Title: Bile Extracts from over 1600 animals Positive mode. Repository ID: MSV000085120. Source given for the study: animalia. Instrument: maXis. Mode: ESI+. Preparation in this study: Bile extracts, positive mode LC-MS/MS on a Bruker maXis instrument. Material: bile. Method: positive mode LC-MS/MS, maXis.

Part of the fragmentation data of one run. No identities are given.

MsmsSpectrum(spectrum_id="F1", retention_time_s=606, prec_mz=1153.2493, mz=np.array([1151.277,1081.255,1018.258,1019.250,543.098,1017.262,542.124,226.954,541.135,1151.043,544.120,1020.235,1149.260,618.141,336.930,299.054,419.006,789.509,1083.218,352.909,1091.297,355.061,472.906,181.073,1082.257,584.107,617.159,362.928,471.075,200.957,541.006,221.092,1082.183,1150.306,1021.167,362.902]), y=np.array([1000,313,292,178,161,150,125,101,101,96,96,95,93,87,86,85,83,82,81,75,75,74,74,73,70,67,67,65,65,64,64,63,63,63,61,60]))

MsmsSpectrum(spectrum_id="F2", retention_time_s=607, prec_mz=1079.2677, mz=np.array([1079.267,1077.266,1076.997,299.068,357.071,355.069,226.951,356.072,373.105,372.102,429.092,431.085,1076.880,1076.240,225.045,270.982,430.912,158.965,361.030,359.029]), y=np.array([1000,896,24,22,22,21,19,16,16,15,14,13,12,12,11,10,10,10,9,9]))

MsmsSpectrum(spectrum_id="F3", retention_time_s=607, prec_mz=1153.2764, mz=np.array([1153.279,1151.294,226.951,355.066,1017.266,239.090,1151.041,1081.268,543.136,583.112,1020.280,1018.268,431.078,543.107,404.910,371.098,542.132,299.045,544.108,1019.254,1080.275,540.909,357.059,541.094,372.085,788.494,1082.226,356.081,242.093,1084.260,618.155,373.096,542.898,950.532,469.088,1150.954]), y=np.array([1000,782,56,49,38,38,36,35,32,30,27,26,26,25,24,24,23,23,22,22,20,20,20,20,19,19,18,18,17,17,17,16,16,16,16,16]))

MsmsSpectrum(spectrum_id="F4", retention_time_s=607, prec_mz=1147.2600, mz=np.array([541.120,355.066,542.122,1077.262,1079.270,581.119,1078.266,371.095,616.136,543.118,615.137,429.083,356.071,299.066,1081.268,226.953,467.094,373.082,1080.273,544.109,1080.243,360.028,655.125,617.118,239.091,507.094,1077.197,359.032,446.117,357.065,445.080,372.098,582.085,582.118,431.097,503.099]), y=np.array([1000,637,589,436,435,374,352,329,286,285,266,249,236,234,220,212,209,178,174,166,161,128,128,127,123,121,121,115,112,110,110,109,108,107,103,98]))

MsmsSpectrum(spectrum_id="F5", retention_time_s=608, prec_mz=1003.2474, mz=np.array([1003.248,226.951,356.070,355.073,360.026,373.096,361.023,300.068,1001.240,357.075,359.037,158.964,357.038,299.049,429.071,447.097,362.934,355.046,285.002,666.544,372.092,285.995,431.088,223.065,359.003,784.442,216.927,225.037,301.056,430.076,362.898,356.027,371.096,168.057,491.066,433.060]), y=np.array([1000,103,82,80,45,42,42,40,38,36,30,30,28,28,28,28,27,26,23,23,22,22,21,20,20,20,19,19,19,19,19,18,18,17,17,17]))

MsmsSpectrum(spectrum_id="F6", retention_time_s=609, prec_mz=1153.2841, mz=np.array([1153.281,1151.285,1151.048,299.062,357.065,355.069,373.095,226.950,1019.236,371.098,356.069,301.067,541.119,359.026,1017.269,447.096,1150.942,541.091,445.124,429.069,1019.289,430.097]), y=np.array([1000,863,40,28,23,16,16,14,14,13,13,13,13,12,12,12,11,10,10,10,9,9]))

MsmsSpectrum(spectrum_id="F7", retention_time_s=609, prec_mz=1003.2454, mz=np.array([1003.244,355.068,226.951,359.029,356.065,371.099,373.094,357.066,299.063,429.085,223.058,372.099,285.012,431.090,239.091,360.018,361.023,225.044,1001.231,430.097,445.117,362.025,446.128,301.051,1001.314,300.059,158.964,432.053,298.086,375.062,167.052,505.113,303.018,362.936,447.105,224.051]), y=np.array([1000,61,41,39,33,32,24,23,21,20,19,19,18,16,16,15,14,13,12,11,11,11,11,11,10,10,9,9,8,8,7,7,7,6,6,6]))

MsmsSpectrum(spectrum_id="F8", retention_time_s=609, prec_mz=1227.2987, mz=np.array([1227.303,1225.310,541.121,542.122,543.116,1156.285,1155.285,1154.292,615.138,1157.285,544.118,469.098,616.132,373.097,467.098,356.063,355.062,659.135,657.128,468.114,357.061,507.093,658.126,1224.994,1224.316,656.114,285.042,544.085,617.153,584.113,470.090,545.110,435.067,618.111,1157.216,433.077]), y=np.array([1000,569,185,150,113,100,76,74,65,65,59,53,51,50,50,47,47,43,40,39,39,36,36,35,31,31,30,29,29,28,28,28,27,26,26,26]))

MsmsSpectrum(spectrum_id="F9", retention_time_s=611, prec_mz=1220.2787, mz=np.array([541.119,1153.286,542.122,1152.292,1151.286,655.131,615.139,543.117,467.104,656.137,1154.288,355.068,617.140,616.132,1155.273,468.102,581.111,285.035,657.135,730.156,371.106,729.157,469.090,429.093,544.125,658.129,1217.219,507.092,1216.244,689.139,731.155,1175.262,299.063,689.167,618.143,445.119]), y=np.array([1000,475,468,447,433,400,382,340,273,266,257,194,169,167,152,151,151,129,127,117,114,113,104,100,95,81,80,73,69,68,68,63,62,61,60,59]))

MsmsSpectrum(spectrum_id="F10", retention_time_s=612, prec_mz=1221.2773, mz=np.array([541.117,542.120,1152.286,1153.284,655.132,615.131,1154.280,1151.294,467.103,543.119,656.128,616.137,617.143,1155.296,544.127,581.114,657.136,468.095,731.151,1153.175,469.097,689.159,355.073,729.156,730.152,371.102,359.032,467.063,582.110,618.136,285.039,429.088,1156.268,1176.276,690.157,507.089]), y=np.array([1000,576,422,406,368,367,365,341,312,308,203,191,188,159,155,153,141,120,117,112,110,103,100,96,93,90,81,80,78,77,76,75,60,59,55,55]))

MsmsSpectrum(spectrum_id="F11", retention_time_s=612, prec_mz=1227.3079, mz=np.array([1227.296,1225.310,543.114,1156.291,1155.294,541.121,542.120,1154.280,469.092,545.118,617.136,1157.296,544.108,616.149,226.945,355.070,371.113,659.133,656.125,657.119,1224.991,467.095,431.085,658.128,430.095,373.099,1225.098,619.112,468.117,359.063,657.081,692.154,507.083,546.105,299.045,239.090]), y=np.array([1000,590,204,123,113,112,108,92,86,84,78,75,63,58,50,50,46,42,40,39,39,37,37,36,33,33,33,32,31,29,29,29,28,28,28,27]))

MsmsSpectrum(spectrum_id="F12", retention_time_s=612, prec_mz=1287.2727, mz=np.array([1151.290,1152.292,1153.284,1154.281,1287.267,1155.295,1285.245,1285.295,541.120,1156.306,615.142,542.122,542.088,729.164,1155.171,467.101,1156.245,656.129,223.059,655.142,1152.101,1153.125,1225.304,1153.063,1151.092,730.164,690.138,1152.945,1173.279,1174.248,468.088,543.125,1285.109,507.134,616.980,211.019]), y=np.array([1000,809,784,500,498,224,222,192,157,114,108,77,73,64,63,62,60,54,51,50,49,49,46,45,38,33,32,32,32,31,30,30,28,27,26,24]))
